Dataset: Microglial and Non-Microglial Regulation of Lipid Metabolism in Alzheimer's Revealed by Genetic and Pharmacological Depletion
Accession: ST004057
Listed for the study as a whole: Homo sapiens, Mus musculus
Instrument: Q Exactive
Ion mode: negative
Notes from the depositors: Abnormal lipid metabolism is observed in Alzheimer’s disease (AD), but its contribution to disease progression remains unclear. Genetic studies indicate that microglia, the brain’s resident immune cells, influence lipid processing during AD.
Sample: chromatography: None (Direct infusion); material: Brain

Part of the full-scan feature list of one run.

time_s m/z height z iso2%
170 753.558 9.5e4 - -
170 878.518 8.6e4 - -
170 558.952 6.9e4 - -
170 754.548 6.8e4 - -
171 783.528 9.7e4 - -
171 944.506 9.4e4 - -
171 776.495 8.6e4 - -
171 565.366 8.0e4 - -
171 651.473 7.3e4 - -
171 815.722 7.0e4 - -
171 802.955 6.3e4 - -
171 715.564 8.0e4 - -
171 987.916 7.5e4 - -
171 806.495 6.0e4 - -
171 895.483 6.0e4 - -
172 874.485 7.0e4 - -
173 794.504 7.2e4 - -
174 808.543 8.5e4 - -
174 656.572 8.1e4 - -
174 849.592 7.9e4 - -
174 597.426 6.0e4 - -
175 864.613 6.8e4 - -
176 631.541 8.4e4 - -
177 921.925 9.1e4 - -
177 534.952 6.9e4 - -
177 851.588 8.4e4 - -
177 543.451 7.1e4 - -
178 506.322 9.1e4 - -
178 878.519 7.7e4 - -
178 786.927 6.9e4 - -
178 825.520 9.7e4 - -
179 776.477 7.9e4 - -
179 693.442 7.6e4 - -
179 701.509 6.9e4 - -
179 903.601 6.3e4 - -
180 681.500 9.1e4 - -
180 746.556 9.1e4 - -
180 738.387 8.9e4 - -
180 781.473 8.0e4 - -
180 988.839 7.7e4 - -
180 870.618 7.6e4 - -
180 902.517 7.3e4 - -
180 575.944 9.2e4 - -
180 809.933 9.1e4 - -
180 944.507 8.8e4 - -
180 651.473 8.5e4 - -
180 673.477 8.0e4 - -
180 500.252 7.9e4 - -
180 805.471 7.4e4 - -
180 753.559 7.4e4 - -
181 858.654 9.2e4 - -
181 973.779 8.4e4 - -
181 879.497 8.2e4 - -
181 504.954 7.6e4 - -
181 820.639 6.9e4 - -
181 881.536 9.7e4 - -
181 830.624 9.0e4 - -
181 577.260 8.8e4 - -
181 510.377 7.1e4 - -
182 632.445 8.8e4 - -
182 895.484 6.1e4 - -
182 850.489 8.2e4 - -
183 832.542 9.7e4 - -
183 877.528 8.3e4 - -
183 864.612 7.8e4 - -
183 783.529 7.3e4 - -
183 565.366 8.5e4 - -
183 886.504 8.3e4 - -
183 850.517 7.7e4 - -
184 820.539 8.5e4 - -
184 758.930 8.5e4 - -
184 685.587 9.6e4 - -
184 845.542 9.4e4 - -
184 913.575 6.6e4 - -
185 696.476 9.4e4 - -
185 506.322 8.5e4 - -
185 693.442 8.7e4 - -
185 794.504 7.8e4 - -
185 769.393 7.6e4 - -
185 604.476 7.3e4 - -
185 668.960 5.4e4 - -
186 848.562 8.7e4 - -
186 838.519 7.2e4 - -
187 902.634 9.2e4 - -
187 790.416 9.1e4 - -
187 680.571 7.9e4 - -
187 741.500 7.6e4 - -
187 567.947 7.3e4 - -
188 903.601 9.7e4 - -
188 751.425 9.0e4 - -
188 593.447 7.7e4 - -
188 659.517 9.7e4 - -
188 809.562 8.7e4 - -
188 795.593 7.4e4 - -
189 845.606 8.7e4 - -
189 641.525 8.4e4 - -
190 793.434 7.6e4 - -
191 851.588 8.9e4 - -
192 831.521 9.3e4 - -
192 769.392 8.4e4 - -
192 730.562 8.3e4 - -
192 874.485 8.1e4 - -
192 500.252 8.0e4 - -
192 865.567 6.7e4 - -
192 651.473 6.7e4 - -
193 836.469 8.5e4 - -
193 878.518 9.0e4 - -
194 809.933 6.9e4 - -
194 510.377 6.6e4 - -
194 913.576 5.7e4 - -
195 688.946 9.6e4 - -
195 935.941 8.0e4 - -
195 608.949 8.7e4 - -
195 904.926 7.5e4 - -
196 758.566 8.2e4 - -
196 710.947 7.4e4 - -
196 788.939 7.2e4 - -
196 599.317 7.1e4 - -
196 604.476 6.5e4 - -
196 650.400 6.1e4 - -
196 565.366 8.3e4 - -
196 936.933 7.9e4 - -
198 640.343 6.7e4 - -
198 610.448 9.3e4 - -
198 886.504 9.3e4 - -
198 738.387 8.4e4 - -
198 760.483 8.1e4 - -
199 531.302 8.5e4 - -
199 921.925 9.3e4 - -
199 736.437 7.6e4 - -
200 898.505 9.4e4 - -
200 825.519 8.4e4 - -
200 870.618 8.0e4 - -
200 851.588 7.1e4 - -
200 814.513 6.4e4 - -
200 987.916 6.2e4 - -
200 575.945 9.7e4 - -
200 781.473 9.2e4 - -
200 874.603 8.6e4 - -
200 973.778 8.2e4 - -
200 830.624 7.4e4 - -
200 802.955 7.3e4 - -
200 667.941 6.7e4 - -
201 599.317 9.1e4 - -
201 988.839 8.1e4 - -
201 809.562 8.1e4 - -
201 680.571 6.7e4 - -
201 970.936 9.5e4 - -
201 760.413 9.4e4 - -
201 809.933 9.4e4 - -
201 604.948 8.3e4 - -
202 850.489 9.3e4 - -
202 754.512 8.9e4 - -
202 889.668 8.9e4 - -
202 936.934 8.7e4 - -
202 807.570 8.5e4 - -
202 873.592 8.5e4 - -
202 741.500 8.2e4 - -
202 593.448 8.2e4 - -
202 843.590 6.8e4 - -
203 864.613 9.3e4 - -
203 655.504 8.0e4 - -
203 673.477 7.8e4 - -
203 877.669 8.3e4 - -
203 820.462 7.5e4 - -
203 628.379 7.5e4 - -
203 685.587 5.8e4 - -
204 910.934 9.0e4 - -
204 528.447 8.4e4 - -
204 506.322 8.1e4 - -
204 881.536 7.6e4 - -
204 850.519 6.4e4 - -
205 894.573 9.1e4 - -
205 651.472 9.0e4 - -
205 604.476 7.1e4 - -
205 684.471 6.3e4 - -
205 991.912 8.5e4 - -
205 814.513 8.5e4 - -
206 662.535 9.8e4 - -
206 851.570 8.7e4 - -
206 845.606 8.7e4 - -
206 656.572 8.6e4 - -
206 760.581 5.7e4 - -
206 849.593 9.5e4 - -
206 781.568 8.6e4 - -
206 500.252 7.9e4 - -
206 913.576 7.4e4 - -
207 693.442 8.3e4 - -
207 770.566 6.3e4 - -
207 975.917 9.2e4 - -
207 802.955 8.7e4 - -
207 660.445 8.2e4 - -
208 879.497 7.5e4 - -
208 599.317 6.8e4 - -
208 506.322 7.9e4 - -
208 560.452 7.6e4 - -
208 758.566 6.5e4 - -
208 825.520 6.5e4 - -
209 781.556 9.3e4 - -
210 892.529 8.5e4 - -
210 916.650 6.0e4 - -
211 656.572 7.0e4 - -
212 608.949 8.5e4 - -
213 655.504 8.1e4 - -
213 830.624 7.9e4 - -
213 877.528 7.9e4 - -
214 818.579 7.6e4 - -
214 790.416 7.4e4 - -
214 941.916 7.1e4 - -
214 788.939 6.8e4 - -
214 878.518 6.1e4 - -
215 807.675 9.1e4 - -
216 874.603 9.6e4 - -
216 736.437 8.1e4 - -
217 874.650 9.2e4 - -
217 858.654 8.3e4 - -
217 889.668 5.9e4 - -
218 832.542 8.4e4 - -
218 617.944 8.4e4 - -
218 794.504 6.1e4 - -
218 662.535 8.9e4 - -
218 814.513 8.7e4 - -
218 738.957 6.1e4 - -
219 820.462 9.8e4 - -
219 680.571 8.3e4 - -
219 754.548 6.9e4 - -
219 650.400 6.7e4 - -
219 864.613 8.7e4 - -
219 970.937 8.7e4 - -
219 743.438 8.0e4 - -
219 772.581 7.0e4 - -
219 628.379 6.5e4 - -
220 770.566 7.4e4 - -
220 892.529 9.2e4 - -
220 851.609 8.9e4 - -
220 508.955 7.6e4 - -
220 655.504 7.5e4 - -
220 510.377 6.6e4 - -
221 506.322 6.8e4 - -
222 850.513 9.8e4 - -
222 849.594 8.7e4 - -
222 808.544 7.5e4 - -
222 870.618 7.1e4 - -
222 850.489 6.5e4 - -
223 809.562 9.0e4 - -
223 569.439 8.8e4 - -
223 898.505 7.6e4 - -
224 730.562 9.0e4 - -
225 936.915 7.5e4 - -
225 737.393 9.1e4 - -
225 685.588 7.6e4 - -
225 793.434 7.1e4 - -
225 759.470 6.0e4 - -
226 743.438 8.3e4 - -
226 776.495 7.0e4 - -
226 865.567 6.2e4 - -
226 577.260 8.0e4 - -
226 952.927 6.8e4 - -
226 955.927 6.6e4 - -
227 902.634 8.4e4 - -
227 741.500 8.1e4 - -
227 621.286 6.4e4 - -
227 510.455 6.9e4 - -
228 754.512 9.4e4 - -
228 894.573 9.2e4 - -
228 504.955 8.1e4 - -
228 582.434 7.4e4 - -
228 510.377 6.9e4 - -
228 820.539 6.0e4 - -
228 660.951 9.3e4 - -
228 710.947 8.5e4 - -
228 838.537 7.5e4 - -
228 617.944 7.5e4 - -
228 662.535 7.3e4 - -
228 936.934 7.3e4 - -
228 870.618 7.2e4 - -
228 641.945 7.1e4 - -
228 691.941 6.6e4 - -
228 654.556 6.3e4 - -
229 693.442 9.2e4 - -
229 902.948 6.5e4 - -
229 864.612 7.7e4 - -
230 781.568 6.9e4 - -
230 851.608 7.3e4 - -
230 632.445 6.6e4 - -
231 754.494 8.8e4 - -
231 655.504 7.8e4 - -
231 776.433 7.5e4 - -
231 651.473 7.4e4 - -
231 567.947 8.7e4 - -
231 715.564 7.0e4 - -
232 738.957 7.4e4 - -
232 510.377 6.7e4 - -
232 874.604 8.8e4 - -
233 830.624 7.2e4 - -
233 991.913 8.5e4 - -
233 820.462 7.4e4 - -
234 652.949 7.2e4 - -
234 781.473 8.1e4 - -
234 759.469 7.5e4 - -
235 641.945 7.7e4 - -
236 685.588 9.0e4 - -
236 849.593 8.7e4 - -
236 969.942 6.7e4 - -
236 641.524 6.2e4 - -
236 879.497 8.9e4 - -
236 500.252 7.3e4 - -
237 654.556 8.8e4 - -
237 935.941 8.6e4 - -
237 836.468 6.0e4 - -
238 872.634 8.9e4 - -
238 668.960 7.7e4 - -
239 809.562 7.2e4 - -
